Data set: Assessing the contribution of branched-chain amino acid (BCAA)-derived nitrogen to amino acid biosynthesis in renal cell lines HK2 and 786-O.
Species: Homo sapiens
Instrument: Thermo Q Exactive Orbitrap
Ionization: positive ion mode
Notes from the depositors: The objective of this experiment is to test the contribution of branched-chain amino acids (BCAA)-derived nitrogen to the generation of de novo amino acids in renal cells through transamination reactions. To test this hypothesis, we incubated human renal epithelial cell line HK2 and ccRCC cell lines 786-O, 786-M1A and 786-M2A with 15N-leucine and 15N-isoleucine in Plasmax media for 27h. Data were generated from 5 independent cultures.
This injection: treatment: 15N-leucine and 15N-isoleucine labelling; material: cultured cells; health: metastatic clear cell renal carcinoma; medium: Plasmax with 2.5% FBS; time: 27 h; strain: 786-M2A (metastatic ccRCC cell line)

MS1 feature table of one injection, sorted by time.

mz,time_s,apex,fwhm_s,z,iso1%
132.088,582,1.2e6,5,-,-
285.109,582,8.0e5,12,-,-
149.117,582,6.7e5,12,-,-
384.064,582,2.0e5,9,-,-
473.168,583,9.3e5,14,-,-
469.196,583,9.3e5,12,-,-
408.642,583,7.5e5,12,-,-
302.073,583,6.8e5,21,-,-
514.185,583,6.6e5,6,-,-
132.096,583,4.6e5,7,-,-
133.082,584,8.4e5,10,-,-
86.095,584,5.1e5,14,-,-
411.092,584,3.8e5,8,-,-
258.136,586,8.0e5,7,-,-
258.078,586,7.3e5,6,-,-
221.018,586,6.6e5,9,-,-
385.634,586,3.1e5,9,-,-
526.429,587,3.1e5,4,-,-
394.351,587,2.7e5,6,-,-
102.091,588,5.3e5,254,-,-
239.148,588,2.8e5,9,-,-
316.283,588,2.7e5,6,-,-
122.096,588,2.5e5,14,-,-
365.145,588,1.4e5,14,-,-
227.102,588,1.1e5,9,-,-
350.113,589,5.3e5,43,-,-
140.010,589,4.3e5,9,-,-
156.069,589,4.1e5,6,-,-
142.159,589,3.8e5,65,-,-
156.082,589,3.3e5,14,-,-
111.055,589,3.0e5,24,-,-
155.106,589,8.7e4,10,-,-
270.147,591,2.9e5,6,-,-
95.060,591,2.2e5,10,-,-
212.127,591,1.7e5,14,-,-
98.983,592,6.3e5,8,-,-
367.163,592,3.2e5,9,-,-
108.055,592,1.5e5,5,-,-
220.169,592,1.4e5,16,-,-
310.234,593,2.0e5,9,-,-
